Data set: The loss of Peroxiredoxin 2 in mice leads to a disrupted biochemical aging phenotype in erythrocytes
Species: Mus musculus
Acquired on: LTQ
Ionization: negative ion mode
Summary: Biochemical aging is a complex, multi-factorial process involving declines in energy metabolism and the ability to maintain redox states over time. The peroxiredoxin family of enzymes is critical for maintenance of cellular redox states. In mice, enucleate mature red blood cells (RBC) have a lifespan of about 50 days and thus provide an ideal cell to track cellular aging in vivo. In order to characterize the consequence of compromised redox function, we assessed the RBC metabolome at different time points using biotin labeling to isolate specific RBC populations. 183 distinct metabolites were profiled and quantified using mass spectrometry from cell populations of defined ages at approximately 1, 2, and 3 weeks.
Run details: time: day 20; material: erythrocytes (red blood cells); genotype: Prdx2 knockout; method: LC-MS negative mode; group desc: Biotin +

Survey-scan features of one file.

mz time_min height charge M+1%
268.3 6.25 2.5e3 - -
735.5 6.25 2.4e3 - -
258.4 6.25 2.4e3 - -
667.3 6.25 2.3e3 - -
335.4 6.25 2.0e3 - -
931.5 6.25 1.9e3 - -
687.8 6.25 1.5e3 - -
825.3 6.25 1.5e3 - -
526.6 6.25 1.5e3 - -
464.5 6.26 9.1e3 - -
763.6 6.26 7.7e3 - -
554.6 6.26 7.6e3 1 56
645.8 6.26 7.1e3 - -
570.5 6.26 6.8e3 - -
392.4 6.26 6.0e3 - -
693.4 6.26 5.7e3 - -
407.7 6.26 4.8e3 - -
477.6 6.26 4.3e3 - -
393.2 6.26 4.2e3 - -
356.9 6.26 4.1e3 - -
664.8 6.26 3.8e3 - -
674.7 6.26 3.3e3 - -
443.5 6.26 3.0e3 - -
368.4 6.26 2.9e3 - -
478.4 6.26 2.9e3 - -
707.9 6.26 2.8e3 - -
583.6 6.26 2.8e3 - -
385.2 6.26 2.6e3 - -
890.3 6.26 2.2e3 1 86
506.5 6.27 1.1e4 - -
678.8 6.27 1.0e4 1 53
399.2 6.27 7.3e3 - -
678.0 6.27 6.5e3 - -
448.5 6.27 4.9e3 - -
441.5 6.27 4.9e3 - -
343.9 6.27 3.4e3 - -
595.5 6.27 3.3e3 - -
604.8 6.27 2.3e3 - -
490.2 6.27 2.2e3 - -
371.0 6.27 2.1e3 - -
549.8 6.27 1.7e3 - -
306.3 6.27 1.5e3 - -
489.2 6.27 1.3e3 - -
425.3 6.27 1.1e4 1 38
630.8 6.27 8.7e3 1 55
848.1 6.27 6.7e3 1 77
353.2 6.27 4.2e3 - -
464.0 6.27 4.1e3 - -
709.3 6.27 3.9e3 - -
424.6 6.27 3.8e3 - -
868.2 6.27 3.8e3 - -
397.1 6.27 3.0e3 - -
394.4 6.27 2.9e3 - -
721.7 6.27 2.9e3 - -
379.2 6.27 2.8e3 - -
776.5 6.27 2.3e3 - -
701.6 6.27 1.8e3 - -
388.5 6.27 1.6e3 - -
669.7 6.27 1.6e3 - -
590.7 6.27 1.6e3 - -
370.3 6.27 1.6e3 - -
386.2 6.28 2.8e3 - -
903.7 6.28 2.7e3 - -
392.7 6.29 3.5e3 - -
588.5 6.29 2.0e3 - -
282.7 6.30 8.2e3 - -
312.4 6.30 6.4e3 - -
468.2 6.30 2.9e3 - -
334.6 6.31 6.5e3 - -
440.5 6.31 5.6e3 - -
466.1 6.31 1.6e3 - -
612.9 6.31 1.1e3 - -
250.8 6.32 8.4e3 - -
399.5 6.32 4.0e3 - -
443.0 6.32 3.4e3 - -
350.5 6.32 3.2e3 - -
437.5 6.32 2.6e3 - -
442.0 6.32 2.1e3 - -
349.2 6.32 1.6e3 - -
361.2 6.32 1.4e3 - -
492.6 6.32 1.1e3 - -
542.6 6.32 9.3e2 - -
568.2 6.32 2.1e3 - -
479.8 6.32 1.9e3 - -
475.8 6.32 1.8e3 - -
347.1 6.32 1.5e3 - -
500.8 6.32 1.3e3 - -
288.9 6.32 1.3e3 - -
486.8 6.32 1.2e3 - -
423.7 6.32 1.0e3 - -
389.1 6.32 1.0e3 - -
502.5 6.33 2.3e3 - -
336.7 6.33 2.2e3 - -
504.4 6.33 1.6e3 - -
348.1 6.33 1.4e3 - -
670.5 6.33 1.3e3 - -
392.3 6.33 1.2e3 - -
810.6 6.33 1.1e3 - -
356.5 6.34 4.2e3 - -
483.5 6.34 2.2e3 - -
432.1 6.34 2.2e3 - -
484.5 6.34 2.1e3 - -
586.2 6.34 1.7e3 - -
355.4 6.34 1.7e3 - -
523.9 6.34 1.5e3 - -
455.0 6.34 1.3e3 - -
481.8 6.34 1.1e3 - -
546.2 6.34 1.0e3 - -
338.5 6.35 5.7e3 - -
398.8 6.35 3.9e3 - -
376.6 6.35 3.1e3 - -
429.1 6.35 2.8e3 - -
384.8 6.35 2.7e3 - -
387.5 6.35 2.3e3 - -
337.3 6.35 2.2e3 - -
395.8 6.35 2.2e3 - -
439.9 6.35 2.1e3 - -
443.8 6.35 1.9e3 - -
414.3 6.35 1.8e3 - -
375.3 6.35 1.7e3 - -
540.2 6.35 1.7e3 - -
467.1 6.35 1.7e3 - -
433.2 6.35 1.6e3 - -
657.9 6.35 1.6e3 - -
456.1 6.35 1.4e3 - -
507.0 6.35 1.4e3 - -
510.6 6.35 1.2e3 - -
526.6 6.35 9.6e2 - -
608.1 6.35 9.3e2 - -
647.0 6.35 9.2e2 - -
189.3 6.35 9.8e3 - -
273.0 6.35 5.2e3 - -
501.5 6.35 3.1e3 - -
471.6 6.35 3.0e3 - -
370.3 6.35 3.0e3 - -
469.6 6.35 2.5e3 - -
204.2 6.35 2.5e3 - -
396.6 6.35 2.3e3 - -
426.9 6.35 1.8e3 - -
409.6 6.35 1.7e3 - -
467.7 6.35 1.4e3 - -
659.1 6.35 1.3e3 - -
522.9 6.35 1.1e3 - -
527.5 6.35 1.0e3 - -
118.2 6.36 4.6e3 - -
216.2 6.36 3.0e3 - -
428.0 6.36 2.9e3 - -
234.1 6.36 2.7e3 - -
416.5 6.36 2.6e3 - -
500.3 6.36 2.5e3 - -
310.5 6.36 2.1e3 - -
352.8 6.36 2.1e3 - -
447.4 6.36 2.0e3 - -
323.2 6.36 1.9e3 - -
292.2 6.36 1.8e3 - -
390.0 6.36 1.7e3 - -
331.8 6.36 1.7e3 - -
434.4 6.36 1.6e3 - -
342.4 6.36 1.4e3 - -
104.2 6.37 1.2e4 - -
275.0 6.37 5.7e3 - -
300.2 6.37 4.5e3 - -
233.1 6.37 4.4e3 - -
468.3 6.37 3.4e3 - -
357.1 6.37 3.1e3 - -
449.6 6.37 2.5e3 - -
110.2 6.37 1.8e3 - -
478.3 6.37 1.1e3 - -
572.6 6.37 1.1e3 - -
594.6 6.37 9.6e2 - -
251.6 6.37 5.3e3 - -
440.7 6.37 4.2e3 - -
344.9 6.37 2.7e3 - -
482.7 6.37 2.6e3 - -
276.1 6.37 2.0e3 - -
394.3 6.37 1.9e3 - -
495.1 6.37 1.6e3 - -
240.2 6.37 1.5e3 - -
474.1 6.37 1.4e3 - -
414.0 6.37 1.4e3 - -
533.6 6.37 1.2e3 - -
521.3 6.37 1.0e3 - -
488.8 6.37 1.0e3 - -
740.5 6.37 1.0e3 - -
418.6 6.38 3.6e3 - -
397.4 6.38 3.2e3 - -
273.4 6.38 3.0e3 - -
523.7 6.38 2.3e3 - -
431.0 6.38 2.2e3 - -
456.5 6.38 2.2e3 1 32
484.8 6.38 2.0e3 - -
514.7 6.38 1.9e3 - -
872.5 6.38 1.6e3 - -
347.7 6.38 1.5e3 - -
432.5 6.38 1.4e3 - -
289.2 6.38 1.2e3 - -
496.1 6.38 1.1e3 - -
290.1 6.38 1.0e3 - -
274.3 6.39 6.4e3 - -
365.4 6.39 3.0e3 - -
376.2 6.39 2.6e3 - -
392.6 6.39 1.9e3 - -
383.4 6.39 1.8e3 - -
469.0 6.39 1.6e3 - -
369.6 6.39 1.5e3 - -
757.9 6.39 1.5e3 - -
485.8 6.39 1.4e3 - -
393.7 6.39 1.3e3 - -
678.7 6.39 1.3e3 - -
498.4 6.39 1.2e3 - -
516.0 6.39 1.2e3 - -
499.4 6.39 1.0e3 - -
568.4 6.39 9.5e2 - -
238.3 6.40 2.2e3 - -
586.0 6.40 2.2e3 - -
306.3 6.40 1.5e3 - -
358.9 6.40 1.4e3 - -
563.8 6.40 1.2e3 - -
371.4 6.40 1.1e3 - -
357.7 6.40 1.1e3 - -
440.2 6.40 3.2e3 - -
458.0 6.40 1.4e3 - -
571.5 6.40 1.3e3 - -
581.3 6.40 1.2e3 - -
453.4 6.40 1.2e3 - -
450.3 6.40 1.2e3 - -
539.9 6.40 9.5e2 - -
341.2 6.41 2.2e3 - -
352.3 6.41 2.0e3 - -
423.5 6.41 1.6e3 - -
620.6 6.41 1.2e3 - -
549.5 6.41 1.2e3 - -
474.8 6.41 1.2e3 - -
386.0 6.41 9.7e2 - -
436.4 6.41 9.3e2 - -
435.3 6.41 9.2e2 - -
462.7 6.42 2.3e3 - -
512.8 6.42 1.4e3 - -
373.9 6.42 1.3e3 - -
494.6 6.42 1.3e3 - -
438.7 6.42 1.3e3 - -
353.3 6.42 1.2e3 - -
382.9 6.42 1.1e3 - -
617.1 6.42 1.1e3 - -
250.3 6.43 4.0e3 - -
363.1 6.43 2.5e3 - -
202.2 6.43 2.1e3 - -
482.5 6.43 2.0e3 - -
427.1 6.43 1.9e3 - -
431.3 6.43 1.7e3 - -
407.5 6.43 1.5e3 - -
504.1 6.43 1.2e3 - -
535.1 6.43 1.1e3 1 29
144.3 6.43 7.9e3 - -
296.7 6.43 1.7e3 - -
480.6 6.43 1.7e3 - -
492.7 6.43 1.6e3 - -
374.6 6.43 1.4e3 - -
445.4 6.43 1.4e3 - -
531.9 6.43 1.2e3 - -
424.9 6.43 1.1e3 - -
247.0 6.44 2.4e3 - -
366.7 6.44 2.0e3 - -
387.5 6.44 1.9e3 - -
302.7 6.44 1.5e3 - -
424.6 6.44 1.5e3 - -
476.6 6.44 1.5e3 - -
478.5 6.44 1.4e3 - -
422.6 6.44 1.2e3 - -
388.9 6.44 1.1e3 - -
415.6 6.44 1.1e3 - -
307.2 6.44 1.1e3 - -
355.9 6.44 9.9e2 - -
559.0 6.44 9.8e2 - -
381.1 6.45 2.4e3 - -
266.3 6.45 2.0e3 - -
508.6 6.45 1.5e3 - -
327.5 6.45 1.4e3 - -
406.1 6.45 1.1e3 - -
310.5 6.45 1.1e3 - -
369.1 6.45 1.0e3 - -
585.6 6.45 1.0e3 - -
468.6 6.45 9.6e2 - -
111.1 6.46 3.5e3 - -
433.0 6.46 1.5e3 - -
449.1 6.46 1.1e3 - -
633.7 6.46 1.0e3 - -
379.1 6.46 1.9e3 - -
513.6 6.46 1.4e3 - -
345.6 6.46 1.4e3 - -
556.7 6.46 1.2e3 - -
428.3 6.46 1.2e3 - -
566.5 6.46 1.1e3 - -
410.9 6.46 1.1e3 - -
532.8 6.46 1.0e3 - -
452.4 6.46 9.8e2 - -
441.3 6.47 1.2e3 - -
412.7 6.47 1.2e3 - -
474.9 6.47 1.2e3 - -
478.8 6.47 1.1e3 - -
504.7 6.47 1.1e3 - -
582.7 6.47 1.0e3 - -
431.1 6.47 9.4e2 - -
313.1 6.48 2.5e3 - -
399.1 6.48 1.9e3 - -
381.3 6.48 1.9e3 - -
292.1 6.48 1.2e3 - -
400.6 6.48 2.1e3 - -
445.1 6.48 1.2e3 - -
584.3 6.48 1.1e3 - -
288.9 6.49 1.8e3 - -
380.1 6.49 1.7e3 - -
442.5 6.49 1.4e3 - -
427.7 6.49 1.4e3 - -
434.6 6.49 1.3e3 - -
458.5 6.49 1.2e3 - -
405.5 6.49 1.1e3 - -
488.0 6.49 1.0e3 - -
520.5 6.49 9.6e2 - -
514.9 6.49 9.2e2 - -
265.2 6.50 1.8e3 - -
478.2 6.50 1.7e3 - -
355.3 6.50 1.4e3 - -
373.0 6.50 1.4e3 - -
464.9 6.50 1.3e3 - -
518.5 6.50 1.1e3 - -
493.0 6.50 9.8e2 - -
576.5 6.50 9.3e2 - -
523.8 6.50 9.2e2 - -
274.8 6.51 3.8e3 - -
339.5 6.51 1.3e3 - -
440.1 6.51 1.1e3 - -
351.3 6.51 2.1e3 - -
451.3 6.51 1.4e3 - -
362.2 6.51 1.4e3 - -
356.4 6.51 1.4e3 - -
548.5 6.51 1.2e3 1 35
561.6 6.51 1.2e3 - -
366.3 6.51 1.1e3 - -
373.5 6.52 1.2e3 - -
340.6 6.52 1.1e3 - -
336.8 6.52 1.1e3 - -
328.1 6.52 9.8e2 - -
474.6 6.52 9.7e2 - -
282.4 6.53 2.8e3 - -
258.3 6.54 2.7e3 - -
287.4 6.54 2.7e3 - -
362.8 6.54 1.7e3 - -
335.6 6.54 1.2e3 - -
414.3 6.54 1.1e3 - -
289.4 6.54 9.6e2 - -
471.3 6.54 9.2e2 - -
292.5 6.54 1.2e3 - -
240.1 6.54 1.1e3 - -
363.3 6.55 1.8e3 - -
403.0 6.55 1.2e3 - -
381.4 6.55 1.1e3 - -
356.9 6.55 1.1e3 - -
472.9 6.55 9.5e2 - -
322.6 6.55 9.4e2 - -
373.1 6.56 1.6e3 1 35
314.7 6.57 2.4e3 - -
266.4 6.57 1.8e3 - -
329.4 6.57 1.5e3 - -
262.3 6.57 1.2e3 - -
416.3 6.57 1.0e3 - -
399.5 6.57 1.3e3 - -
421.9 6.57 9.2e2 - -
323.2 6.58 9.4e2 - -
298.6 6.60 1.2e3 - -
415.3 6.60 1.2e3 - -
362.0 6.60 9.7e2 - -
494.5 6.60 9.3e2 - -
245.1 6.61 2.9e3 - -
372.8 6.61 1.4e3 - -
413.4 6.61 1.1e3 - -
296.3 6.61 9.3e2 - -
288.0 6.62 1.3e3 - -
331.8 6.63 1.1e3 - -
418.9 6.63 9.2e2 - -
274.2 6.63 3.0e3 - -
228.6 6.65 5.7e3 - -
315.4 6.65 2.3e3 - -
246.0 6.66 5.4e3 - -
294.8 6.66 1.9e3 - -
352.3 6.66 1.0e3 - -
287.1 6.66 4.3e3 - -
302.5 6.66 1.5e3 - -
339.4 6.66 1.0e3 - -
447.0 6.66 9.8e2 - -
304.9 6.66 9.4e2 - -
298.4 6.67 1.9e3 - -
326.5 6.67 9.4e2 - -
222.8 6.68 2.6e3 - -
315.7 6.68 1.8e3 - -
372.4 6.68 1.6e3 - -
406.9 6.68 1.0e3 - -
350.3 6.68 1.5e3 - -
310.6 6.69 1.6e3 - -
280.6 6.69 1.2e3 - -
